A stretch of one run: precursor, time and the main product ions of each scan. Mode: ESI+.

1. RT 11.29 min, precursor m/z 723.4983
87.048[1.00]; 99.084[0.26]; 117.095[0.52]; 175.137[0.26]; 186.126[0.26]; 200.124[0.30]; 203.132[0.38]; 226.951[0.39]; 255.165[0.24]; 429.283[0.28]; 438.281[0.30]; 467.308[0.38]; 533.333[0.26]; 554.882[0.34]; 563.371[0.23]; 621.408[0.26]; 706.720[0.41]; 707.468[0.30]; 720.505[0.32]; 720.993[0.27]; 721.240[0.62]; 721.484[0.51]

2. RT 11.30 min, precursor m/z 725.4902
87.048[0.52]; 117.094[0.13]; 175.137[0.10]; 203.131[0.18]; 226.954[0.19]; 261.177[0.11]; 380.248[0.11]; 409.271[0.14]; 438.285[0.10]; 467.305[0.11]; 505.323[0.12]; 525.350[0.11]; 554.374[0.10]; 583.894[0.14]; 641.427[0.10]; 641.950[0.10]; 706.478[0.12]; 706.729[0.13]; 706.975[0.10]; 707.223[0.14]; 707.474[0.15]; 725.489[1.00]

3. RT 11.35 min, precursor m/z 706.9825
87.047[0.11]; 117.096[0.23]; 175.137[0.15]; 226.954[0.11]; 359.225[0.09]; 371.237[0.11]; 380.249[0.14]; 389.253[0.13]; 429.283[0.09]; 438.286[0.18]; 438.793[0.09]; 467.307[0.10]; 496.334[0.14]; 525.352[0.11]; 554.360[0.13]; 583.392[0.09]; 703.240[0.09]; 703.480[0.18]; 703.728[0.12]; 704.470[0.17]; 705.465[0.86]; 706.982[1.00]

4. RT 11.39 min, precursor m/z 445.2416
90.979[0.07]; 172.984[0.07]; 175.038[0.07]; 226.956[0.05]; 341.194[0.08]; 399.239[0.13]; 443.303[0.08]; 443.339[0.17]; 445.242[1.00]

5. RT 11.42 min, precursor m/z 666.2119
117.094[0.08]; 158.968[0.13]; 226.955[0.45]; 233.180[0.07]; 409.271[0.13]; 438.288[0.17]; 438.793[0.07]; 447.296[0.11]; 467.313[0.13]; 467.815[0.08]; 496.329[0.09]; 525.354[0.19]; 525.859[0.08]; 554.373[0.17]; 554.871[0.07]; 583.895[0.11]; 612.412[0.10]; 612.917[0.07]; 621.424[0.09]; 648.443[0.07]; 663.412[0.07]; 666.207[1.00]

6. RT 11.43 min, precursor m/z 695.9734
87.049[0.18]; 158.968[0.11]; 175.137[0.13]; 226.956[0.21]; 380.250[0.12]; 389.251[0.11]; 409.268[0.21]; 438.291[0.15]; 447.294[0.11]; 467.312[0.24]; 473.987[0.11]; 496.332[0.18]; 496.834[0.14]; 525.354[0.28]; 554.367[0.18]; 583.898[0.12]; 584.399[0.12]; 612.408[0.12]; 641.938[0.12]; 671.454[0.17]; 679.457[0.11]; 695.976[1.00]

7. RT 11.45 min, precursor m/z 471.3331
135.006[0.11]; 176.069[0.05]; 469.327[0.06]; 471.334[1.00]

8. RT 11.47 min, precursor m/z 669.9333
87.050[0.11]; 90.981[0.08]; 117.097[0.07]; 157.125[0.08]; 158.967[0.23]; 226.955[0.42]; 467.313[0.05]; 496.329[0.06]; 496.837[0.05]; 505.336[0.05]; 666.212[0.32]; 666.461[1.00]; 666.711[0.72]; 666.779[0.14]; 666.966[0.43]; 667.106[0.14]; 667.210[0.26]; 667.442[0.13]; 669.943[0.57]

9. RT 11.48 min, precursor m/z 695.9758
117.094[0.22]; 157.109[0.16]; 175.136[0.14]; 216.926[0.20]; 226.954[0.20]; 313.198[0.13]; 380.249[0.15]; 409.270[0.13]; 438.288[0.25]; 447.293[0.17]; 467.307[0.19]; 496.334[0.17]; 525.354[0.22]; 554.378[0.22]; 555.368[0.14]; 583.398[0.18]; 583.897[0.13]; 621.419[0.16]; 641.442[0.12]; 641.938[0.13]; 670.460[0.13]; 695.977[1.00]

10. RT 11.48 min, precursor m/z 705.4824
87.049[0.11]; 90.980[0.20]; 115.079[0.13]; 117.096[0.16]; 158.967[0.24]; 175.135[0.19]; 226.955[1.00]; 362.928[0.20]; 409.269[0.12]; 438.288[0.16]; 467.308[0.17]; 487.323[0.11]; 525.343[0.17]; 525.849[0.11]; 554.372[0.17]; 612.416[0.12]; 641.429[0.13]; 702.479[0.54]; 702.735[0.99]; 702.980[0.98]; 703.236[0.63]; 703.477[0.33]

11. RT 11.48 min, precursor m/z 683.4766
117.092[0.31]; 176.070[0.34]; 216.927[0.37]; 226.951[0.50]; 402.268[0.36]; 409.770[0.38]; 417.266[0.41]; 438.294[0.75]; 467.315[0.45]; 547.370[0.33]; 554.870[0.31]; 562.364[0.41]; 666.210[0.76]; 666.453[0.35]; 666.701[0.30]; 678.459[0.41]; 680.468[1.00]; 680.713[0.42]; 680.973[0.92]; 681.205[0.77]; 681.463[0.80]; 681.720[0.53]

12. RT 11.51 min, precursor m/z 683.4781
90.981[0.40]; 117.097[0.38]; 157.125[0.66]; 175.135[0.43]; 186.128[0.47]; 226.954[0.88]; 375.233[0.38]; 409.266[0.40]; 431.276[0.38]; 438.286[0.69]; 447.295[0.50]; 525.356[0.38]; 525.843[0.52]; 554.365[0.47]; 666.210[0.79]; 666.459[0.52]; 680.465[0.75]; 680.717[0.96]; 680.969[0.65]; 681.225[1.00]; 681.459[0.94]; 681.709[0.47]

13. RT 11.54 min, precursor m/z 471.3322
336.071[0.05]; 469.316[0.05]; 471.332[1.00]

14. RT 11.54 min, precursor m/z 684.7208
117.095[0.06]; 158.969[0.09]; 226.956[0.10]; 389.254[0.06]; 409.270[0.07]; 438.287[0.06]; 467.310[0.09]; 468.314[0.06]; 489.332[0.07]; 496.335[0.06]; 525.866[0.06]; 533.345[0.07]; 583.401[0.11]; 584.403[0.06]; 621.409[0.06]; 641.447[0.05]; 665.966[0.07]; 670.961[0.09]; 681.230[0.07]; 681.454[0.10]; 681.720[0.06]; 684.723[1.00]

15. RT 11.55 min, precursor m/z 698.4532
87.049[0.12]; 117.095[0.06]; 158.967[0.05]; 175.135[0.04]; 226.957[0.32]; 438.793[0.04]; 447.289[0.05]; 467.307[0.04]; 598.409[0.05]; 684.716[0.04]; 694.981[0.19]; 695.163[0.04]; 695.234[0.31]; 695.479[1.00]; 695.727[0.70]; 695.828[0.04]; 695.978[0.97]; 696.163[0.04]; 696.226[0.53]; 696.477[0.12]; 696.730[0.06]; 698.455[0.28]

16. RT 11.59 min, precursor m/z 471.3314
135.007[0.05]; 469.315[0.06]; 469.385[0.05]; 471.329[1.00]

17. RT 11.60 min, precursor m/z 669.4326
87.049[0.12]; 90.979[0.09]; 117.096[0.05]; 158.968[0.27]; 203.131[0.05]; 226.952[0.28]; 352.836[0.05]; 389.257[0.07]; 447.295[0.05]; 554.369[0.05]; 646.435[0.06]; 665.958[0.45]; 666.150[0.07]; 666.206[1.00]; 666.462[0.89]; 666.706[0.46]; 666.764[0.13]; 666.969[0.22]; 667.110[0.11]; 667.215[0.09]; 667.443[0.10]; 669.431[0.55]

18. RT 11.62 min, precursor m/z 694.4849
87.048[0.34]; 175.138[0.43]; 186.128[0.26]; 216.927[0.37]; 226.957[0.85]; 380.252[0.30]; 409.265[0.31]; 438.292[0.29]; 467.311[0.43]; 467.810[0.28]; 496.335[0.40]; 505.341[0.28]; 554.364[0.31]; 554.870[0.36]; 583.898[0.39]; 612.411[0.25]; 679.462[0.48]; 691.470[1.00]; 691.723[0.72]; 691.973[0.68]; 692.225[0.89]; 692.474[0.40]

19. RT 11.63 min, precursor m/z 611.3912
87.048[0.11]; 158.969[0.06]; 200.953[0.08]; 344.812[0.05]; 402.823[0.06]; 588.394[0.08]; 609.409[0.06]; 611.392[1.00]

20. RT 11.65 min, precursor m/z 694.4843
87.050[0.24]; 117.094[0.28]; 216.926[0.39]; 226.955[0.58]; 409.269[0.27]; 438.797[0.27]; 447.292[0.28]; 467.313[0.33]; 467.818[0.26]; 496.322[0.36]; 497.322[0.29]; 525.363[0.23]; 554.377[0.41]; 555.361[0.27]; 583.398[0.24]; 612.417[0.31]; 641.437[0.26]; 691.466[1.00]; 691.727[0.63]; 691.973[0.75]; 692.233[0.50]; 692.474[0.50]

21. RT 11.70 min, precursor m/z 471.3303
135.009[0.12]; 226.952[0.04]; 469.313[0.06]; 471.331[1.00]

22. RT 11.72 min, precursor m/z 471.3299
135.007[0.08]; 336.071[0.05]; 471.332[1.00]

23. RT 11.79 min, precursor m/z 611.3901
87.050[0.07]; 90.981[0.05]; 200.958[0.07]; 362.830[0.06]; 611.393[1.00]

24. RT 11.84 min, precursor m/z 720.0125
87.049[0.41]; 158.969[0.76]; 226.954[1.00]; 233.180[0.55]; 312.048[0.41]; 447.301[0.43]; 467.318[0.41]; 489.319[0.47]; 493.322[0.41]; 518.328[0.56]; 554.372[0.62]; 583.396[0.86]; 612.420[0.93]; 635.422[0.44]; 699.481[0.56]; 699.983[0.39]; 702.740[0.61]; 716.999[0.60]; 717.231[0.53]; 717.490[0.48]; 717.738[0.83]; 717.988[0.53]

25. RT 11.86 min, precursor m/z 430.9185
90.981[0.52]; 158.969[1.00]; 226.955[0.50]; 428.309[0.21]; 429.287[0.56]

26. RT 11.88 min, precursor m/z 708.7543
158.967[0.24]; 175.136[0.30]; 298.029[0.21]; 438.295[0.32]; 447.299[0.31]; 496.334[0.29]; 496.831[0.21]; 505.340[0.19]; 525.864[0.24]; 554.372[0.36]; 583.394[0.23]; 612.925[0.21]; 621.426[0.20]; 641.434[0.26]; 705.476[0.88]; 705.807[1.00]; 706.151[0.47]; 706.478[0.69]; 706.741[0.39]; 706.820[0.19]; 706.984[0.66]; 707.246[0.35]

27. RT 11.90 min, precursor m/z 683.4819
87.049[0.13]; 117.094[0.14]; 158.970[0.13]; 226.957[0.13]; 388.248[0.08]; 389.249[0.09]; 447.302[0.09]; 467.812[0.09]; 496.845[0.08]; 505.337[0.09]; 525.357[0.10]; 554.383[0.09]; 621.404[0.09]; 670.965[0.09]; 680.468[0.76]; 680.723[1.00]; 680.815[0.09]; 680.971[0.89]; 681.138[0.15]; 681.226[0.51]; 681.472[0.41]; 681.721[0.28]

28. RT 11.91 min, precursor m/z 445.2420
90.979[0.05]; 158.966[0.05]; 175.038[0.16]; 176.071[0.11]; 341.199[0.06]; 399.239[0.25]; 400.238[0.06]; 443.303[0.16]; 445.240[1.00]

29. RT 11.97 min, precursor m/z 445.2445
90.980[0.06]; 341.187[0.06]; 399.238[0.32]; 400.240[0.07]; 443.302[0.14]; 443.333[0.15]; 445.242[1.00]

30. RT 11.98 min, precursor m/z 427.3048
90.981[0.27]; 158.967[0.37]; 226.953[0.24]; 427.306[1.00]

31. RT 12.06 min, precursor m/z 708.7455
117.094[0.29]; 175.135[0.27]; 215.148[0.30]; 226.956[0.25]; 313.204[0.24]; 351.231[0.27]; 467.304[0.32]; 496.333[0.52]; 496.849[0.23]; 525.853[0.23]; 526.352[0.32]; 554.374[0.32]; 583.387[0.38]; 583.895[0.34]; 612.416[0.58]; 621.423[0.26]; 641.432[0.25]; 705.457[1.00]; 705.801[0.93]; 706.138[0.66]; 706.234[0.28]; 706.472[0.61]

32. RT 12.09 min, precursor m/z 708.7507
99.085[0.59]; 117.095[0.90]; 157.123[0.54]; 233.178[0.49]; 408.266[0.43]; 409.271[0.60]; 438.287[0.76]; 466.807[0.51]; 467.315[0.50]; 496.330[0.82]; 496.839[0.60]; 525.852[0.58]; 554.373[0.64]; 554.876[0.45]; 563.373[0.43]; 583.389[0.68]; 584.393[0.52]; 641.439[0.62]; 705.468[0.80]; 705.805[1.00]; 706.135[0.48]; 706.460[0.81]

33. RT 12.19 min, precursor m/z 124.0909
83.065[0.11]; 107.064[0.08]; 122.103[0.05]; 124.091[1.00]

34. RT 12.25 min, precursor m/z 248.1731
83.064[0.04]; 107.063[0.07]; 124.091[1.00]; 125.094[0.12]; 148.091[0.23]; 149.093[0.03]; 165.118[0.10]

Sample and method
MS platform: impact
Study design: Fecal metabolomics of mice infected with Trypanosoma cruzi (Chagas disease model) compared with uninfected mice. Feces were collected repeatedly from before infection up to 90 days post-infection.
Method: LC-MS C18 positive ESI, maXis Impact
Run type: blank
